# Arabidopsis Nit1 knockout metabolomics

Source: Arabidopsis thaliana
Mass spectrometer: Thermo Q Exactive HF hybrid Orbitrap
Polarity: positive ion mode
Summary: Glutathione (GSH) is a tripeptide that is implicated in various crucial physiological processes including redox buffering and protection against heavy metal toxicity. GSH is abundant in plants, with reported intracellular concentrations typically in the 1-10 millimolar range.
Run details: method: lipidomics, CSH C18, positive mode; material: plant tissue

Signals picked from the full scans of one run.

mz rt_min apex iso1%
471.3632 3.44 1.3e6 46
138.1078 3.44 1.2e6 -
128.0622 3.44 1.2e6 -
191.0705 3.44 1.1e6 -
1119.8561 3.44 1.1e6 94
435.3222 3.44 9.2e5 35
333.2583 3.44 9.1e5 -
411.7864 3.44 8.5e5 47
267.2110 3.44 8.4e5 -
145.1014 3.44 8.1e5 -
193.1590 3.44 7.3e5 -
321.2580 3.44 6.9e5 -
135.1169 3.44 6.7e5 -
133.1013 3.44 6.4e5 -
141.0700 3.44 5.7e5 -
424.7941 3.45 2.3e6 -
627.4777 3.45 2.1e6 41
261.1489 3.45 1.3e6 -
464.3732 3.45 9.4e5 -
595.4156 3.45 8.7e5 -
803.5440 3.45 6.5e5 -
811.4969 3.46 8.4e5 -
341.2846 3.46 7.2e5 -
458.4210 3.47 4.0e6 26
425.2955 3.47 1.4e6 -
241.1800 3.47 5.8e5 -
770.5339 3.48 2.7e6 51
259.1908 3.48 2.2e6 -
472.4365 3.48 6.7e5 -
883.4627 3.48 6.2e5 55
798.5648 3.48 1.5e6 48
812.5452 3.48 1.3e6 56
824.5419 3.48 6.1e5 69
848.5816 3.49 4.6e6 52
861.4807 3.49 2.8e6 53
782.5408 3.49 1.6e6 51
421.7811 3.49 1.5e6 64
826.5660 3.49 1.0e6 33
550.4164 3.49 9.2e5 -
568.2299 3.49 8.7e5 -
836.5861 3.49 6.3e5 62
614.4928 3.49 6.2e5 62
762.5178 3.49 6.1e5 -
613.4836 3.49 6.0e5 -
486.4316 3.49 5.5e5 46
855.5035 3.50 5.3e6 -
796.5501 3.50 3.2e6 46
806.5353 3.50 2.9e6 55
236.1679 3.50 1.8e6 -
413.7837 3.50 1.7e6 44
468.4416 3.50 1.7e6 34
584.4219 3.50 1.6e6 -
877.4856 3.50 1.3e6 46
583.4154 3.50 9.7e5 -
754.5027 3.50 9.6e5 -
712.4925 3.50 9.3e5 54
393.2911 3.50 7.8e5 -
746.4973 3.50 7.7e5 38
441.7967 3.50 6.9e5 53
746.5347 3.50 6.6e5 -
840.5393 3.50 6.1e5 38
404.7775 3.50 5.7e5 -
780.5200 3.50 5.4e5 54
774.5654 3.50 4.6e6 43
764.5325 3.50 3.2e6 48
593.4577 3.50 1.3e6 33
816.5386 3.50 1.1e6 50
824.5826 3.50 7.2e5 52
765.4726 3.50 6.3e5 40
763.5147 3.50 5.4e5 -
141.0006 3.51 3.7e6 -
557.4210 3.51 2.7e6 48
782.4990 3.51 2.4e6 51
298.3108 3.51 1.3e6 20
214.1014 3.51 1.1e6 -
403.7707 3.51 1.1e6 50
477.4099 3.51 9.3e5 34
415.3576 3.52 3.5e6 33
832.5714 3.52 2.6e6 51
787.4533 3.52 7.4e5 32
757.4294 3.52 5.4e5 -
429.7970 3.52 5.4e5 57
312.3265 3.53 2.0e6 21
813.5134 3.53 1.9e6 51
760.4896 3.53 1.5e6 48
301.1414 3.53 2.5e6 14
214.0804 3.53 1.2e6 -
214.0739 3.53 5.5e5 -
413.2667 3.54 1.8e6 26
780.4821 3.54 7.8e5 51
884.6026 3.55 2.9e6 56
479.3740 3.55 1.7e6 32
187.6236 3.55 1.6e6 -
770.5337 3.55 1.3e6 43
187.6289 3.55 1.0e6 -
409.3795 3.55 8.5e5 -
187.8743 3.55 7.7e5 -
216.0948 3.57 9.6e5 -
685.4431 3.57 5.8e5 45
954.6165 3.57 1.9e6 51
231.6420 3.57 1.5e6 16
335.2586 3.57 1.2e6 31
307.2273 3.57 1.2e6 -
408.7735 3.57 1.2e6 58
816.5397 3.57 1.2e6 47
947.5147 3.57 1.1e6 60
828.5393 3.57 1.0e6 46
231.6494 3.57 1.0e6 -
782.5345 3.57 9.2e5 60
231.8927 3.57 8.4e5 -
567.4420 3.57 8.2e5 -
232.8807 3.57 6.1e5 -
163.1331 3.58 1.5e6 -
214.0778 3.58 1.4e6 -
364.3581 3.59 1.7e6 25
494.3847 3.59 6.8e5 36
233.1125 3.59 5.4e5 -
427.3577 3.59 2.8e6 32
830.5919 3.59 2.1e6 51
812.5056 3.59 2.0e6 55
800.5450 3.59 8.9e5 45
473.3187 3.60 1.6e6 32
597.4135 3.61 5.5e6 35
280.2639 3.61 1.2e6 20
325.2209 3.61 8.1e5 -
324.3264 3.61 6.0e5 -
395.3678 3.62 3.5e6 32
592.4582 3.62 3.1e6 37
774.5657 3.62 3.1e6 49
784.5134 3.62 3.0e6 50
595.4730 3.62 1.6e6 48
1171.8377 3.62 1.6e6 86
789.4697 3.62 1.2e6 50
567.4206 3.62 7.6e5 -
796.5474 3.62 7.0e5 53
214.1011 3.62 1.1e6 -
806.5079 3.63 4.6e6 46
351.2688 3.63 4.4e6 31
708.4614 3.63 3.4e6 48
842.5552 3.63 3.2e6 47
301.1414 3.63 2.5e6 19
413.2668 3.63 2.0e6 26
694.5032 3.63 1.6e6 42
811.4644 3.63 1.2e6 38
845.5033 3.63 9.3e5 44
463.3788 3.63 8.5e5 -
840.5432 3.63 7.1e5 48
957.5554 3.63 6.3e5 -
864.5367 3.63 6.2e5 59
324.2174 3.64 3.9e6 -
826.5973 3.64 3.1e6 55
430.8048 3.64 1.4e6 57
422.8071 3.64 1.0e6 46
732.4825 3.64 9.1e5 37
900.5958 3.64 7.7e5 50
420.7736 3.64 6.8e5 49
730.4421 3.64 5.7e5 38
583.4371 3.65 6.0e5 25
680.5109 3.65 5.9e5 47
545.4574 3.66 2.5e6 35
822.5146 3.66 1.9e6 46
827.4696 3.66 1.3e6 53
805.4878 3.66 9.2e5 -
772.5499 3.67 4.3e6 46
383.4001 3.67 1.2e6 25
688.4929 3.67 1.1e6 45
794.5328 3.67 8.6e5 54
479.3738 3.67 8.3e5 28
394.7762 3.67 6.0e5 48
788.5450 3.68 5.2e6 44
360.3242 3.68 4.4e6 23
776.5237 3.68 2.8e6 58
950.6368 3.68 2.8e6 62
832.5264 3.68 2.1e6 50
810.5257 3.68 1.5e6 43
675.6778 3.68 1.4e6 66
770.5338 3.68 8.6e5 45
476.3295 3.68 8.6e5 -
710.5003 3.68 6.0e5 43
820.5501 3.68 5.5e6 50
774.5649 3.68 4.2e6 47
410.7785 3.68 3.2e6 52
571.4368 3.68 1.9e6 40
848.5308 3.68 1.4e6 56
800.5443 3.68 1.4e6 46
571.4729 3.68 1.3e6 41
890.5897 3.68 1.1e6 61
952.5989 3.68 1.0e6 61
796.5474 3.68 9.1e5 50
131.1632 3.68 8.8e5 -
874.5578 3.68 7.7e5 41
806.5341 3.68 7.5e5 -
853.4851 3.68 7.0e5 42
771.4457 3.68 6.3e5 64
791.5289 3.69 4.2e6 53
957.5559 3.69 1.9e6 69
786.5728 3.69 1.1e6 59
200.0740 3.69 6.8e5 -
425.8020 3.70 3.7e6 57
163.1331 3.70 1.6e6 11
589.4837 3.70 1.5e6 43
395.3677 3.70 1.5e6 38
714.5083 3.70 8.1e5 51
761.4976 3.71 4.7e6 41
783.4798 3.71 2.0e6 45
435.3475 3.71 2.0e6 -
778.5231 3.71 1.7e6 48
786.5059 3.71 1.5e6 64
793.4876 3.71 9.2e5 -
300.1449 3.71 8.9e5 -
156.1134 3.71 8.4e5 -
770.4911 3.71 5.6e5 40
702.2149 3.71 3.6e6 61
758.4982 3.71 1.2e6 38
798.5653 3.71 1.0e6 48
824.5430 3.71 6.2e5 52
945.5559 3.72 4.2e6 57
409.7812 3.72 2.2e6 56
401.7838 3.72 1.9e6 54
492.4053 3.72 1.6e6 41
475.3789 3.72 1.3e6 40
159.0306 3.72 7.8e5 -
940.6007 3.73 4.4e6 55
130.0653 3.73 1.3e6 -
505.4007 3.73 8.6e5 25
885.4780 3.73 7.1e5 48
474.4312 3.73 6.8e5 -
599.4679 3.73 6.2e5 -
863.4963 3.74 2.7e6 53
730.5029 3.74 1.8e6 44
550.4176 3.74 9.3e5 -
902.5811 3.74 5.6e5 51
403.3002 3.74 5.6e5 -
857.5189 3.75 4.0e6 -
533.4148 3.75 7.4e5 41
772.5499 3.76 3.8e6 43
767.4708 3.76 3.2e6 55
879.5012 3.76 2.7e6 43
404.3739 3.76 2.0e6 26
726.5080 3.76 1.9e6 44
409.3294 3.76 1.9e6 27
860.6020 3.76 1.7e6 55
389.1348 3.76 1.7e6 21
387.3474 3.76 1.6e6 20
567.4208 3.76 1.4e6 -
613.4272 3.76 1.2e6 40
816.5391 3.76 1.0e6 48
667.4329 3.76 9.0e5 44
646.4451 3.76 7.4e5 30
684.4297 3.76 5.9e5 47
383.3678 3.77 5.0e6 32
808.5503 3.77 5.0e6 55
580.4581 3.77 3.9e6 42
404.7785 3.77 2.4e6 56
784.5128 3.77 1.5e6 50
337.2742 3.77 1.5e6 19
306.2795 3.77 1.0e6 20
595.4731 3.77 9.3e5 42
789.4728 3.77 5.8e5 -
1147.8374 3.78 6.3e5 86
408.7734 3.78 5.9e5 57
820.5224 3.79 8.7e5 43
475.4307 3.79 6.0e5 -
559.4367 3.79 3.1e6 36
585.4122 3.79 2.6e6 42
766.5485 3.79 2.3e6 42
759.4453 3.79 1.0e6 34
796.5505 3.79 6.6e5 34
734.4990 3.79 5.5e5 54
307.2273 3.79 5.3e5 -
559.4723 3.80 7.5e5 30
836.5303 3.80 7.0e5 44
782.4982 3.81 2.2e6 48
301.1413 3.81 1.9e6 21
632.3956 3.81 7.6e5 -
464.3740 3.82 2.5e6 29
441.2981 3.82 1.5e6 28
597.4136 3.82 1.2e6 33
715.4321 3.82 1.1e6 50
800.5810 3.82 1.1e6 49
770.5342 3.82 1.0e6 50
506.4215 3.82 6.6e5 36
188.1275 3.83 1.4e6 -
884.5568 3.83 1.2e6 47
188.1329 3.83 9.1e5 -
395.3676 3.83 8.3e5 -
188.3783 3.83 6.6e5 -
816.5764 3.83 1.3e6 50
592.4583 3.83 1.2e6 38
949.5302 3.83 8.4e5 53
804.5399 3.83 7.4e5 54
588.4716 3.84 2.3e6 19
956.6307 3.84 1.2e6 49
493.4409 3.84 6.2e5 39
232.1459 3.84 5.6e5 -
826.5971 3.85 1.8e6 54
798.5665 3.85 8.7e5 -
840.5375 3.85 7.6e5 -
832.5249 3.85 7.3e5 -
791.5404 3.86 4.3e6 -
834.6143 3.86 1.9e6 -
233.1901 3.87 3.0e6 -
770.4011 3.87 1.7e6 -
146.6109 3.87 1.5e6 -
469.2800 3.87 1.5e6 -
215.1796 3.87 1.4e6 -
131.0856 3.87 7.9e5 -
475.3423 3.88 1.7e6 -
353.2688 3.88 1.6e6 -
214.0949 3.88 1.1e6 -
146.6144 3.88 1.0e6 -
729.4941 3.88 5.1e6 56
146.3600 3.88 3.7e6 -
146.3637 3.88 3.0e6 -
764.1531 3.88 3.0e6 56
337.2744 3.88 2.8e6 -
515.3747 3.88 1.7e6 -
305.2114 3.88 1.7e6 -
489.3574 3.88 1.4e6 -
304.2139 3.88 1.3e6 -
309.2426 3.89 2.1e6 -
602.4774 3.90 1.9e6 -
184.0735 3.92 3.3e6 -
778.1285 3.92 1.6e6 -
710.4766 3.92 3.0e6 57
238.6572 3.93 5.5e6 -
238.9002 3.93 5.1e6 -
238.9079 3.93 3.1e6 -
596.4765 3.93 2.5e6 -
775.5371 3.93 2.0e6 79
153.3680 3.93 9.2e5 -
413.8018 3.95 1.4e6 46
757.5258 3.95 8.5e5 -
822.5657 3.96 3.8e6 58
826.5958 3.96 3.4e6 61
411.7861 3.96 3.0e6 56
982.6466 3.96 2.6e6 49
568.4276 3.96 8.5e5 -
404.7780 3.96 5.7e5 -
217.0889 3.97 9.0e5 -
159.0305 3.97 7.2e5 -
216.0955 3.97 5.9e5 -
752.5314 3.98 5.3e6 48
591.4992 3.98 1.7e6 41
208.6313 3.98 1.6e6 -
445.3680 3.98 1.2e6 -
208.6375 3.98 1.0e6 -
433.3316 3.98 9.4e5 -
792.5261 3.98 9.4e5 64
208.8823 3.98 8.0e5 -
852.6114 3.98 6.6e5 -
839.4958 3.98 6.4e5 -
420.3194 3.98 8.1e5 -
190.3755 3.99 1.7e6 -
415.2247 3.99 1.4e6 19
311.2583 3.99 1.3e6 -
725.4763 3.99 1.2e6 -
185.8682 3.99 9.4e5 -
185.8734 3.99 6.7e5 -
489.2620 3.99 6.2e5 -
190.1247 4.00 4.0e6 -
765.4719 4.00 3.2e6 50
142.8654 4.00 2.9e6 -
190.1303 4.00 2.6e6 -
142.8690 4.00 1.9e6 -
143.1162 4.00 1.2e6 -
190.3810 4.00 1.2e6 -
830.5924 4.00 1.1e6 54
465.2617 4.00 8.1e5 -
143.1198 4.00 7.9e5 -
787.5237 4.00 1.5e6 -
447.2511 4.00 7.1e5 -
714.5157 4.02 1.0e6 51
429.3733 4.02 7.3e5 -
212.6325 4.02 6.8e5 -
611.4685 4.02 6.1e5 -
359.3161 4.02 5.6e5 -
860.5572 4.02 5.2e6 49
366.3735 4.02 3.0e6 26
764.0178 4.02 3.0e6 51
537.4156 4.02 8.2e5 17
143.3693 4.02 7.7e5 -
143.3727 4.02 6.5e5 -
844.5698 4.02 6.0e5 -
184.1196 4.03 1.4e6 -
184.1248 4.03 9.9e5 -
214.1000 4.03 8.9e5 -
184.3705 4.03 6.1e5 -
159.0112 4.03 5.3e5 -
772.5496 4.04 4.7e6 35
876.5609 4.04 4.7e6 54
599.5042 4.04 3.9e6 38
750.5074 4.04 3.6e6 50
942.6155 4.04 3.6e6 56
341.3055 4.04 1.2e6 -
806.5384 4.04 9.3e5 61
816.5399 4.04 8.5e5 60
824.5421 4.04 8.2e5 -
859.5342 4.04 1.5e6 -
338.3421 4.04 5.8e5 -
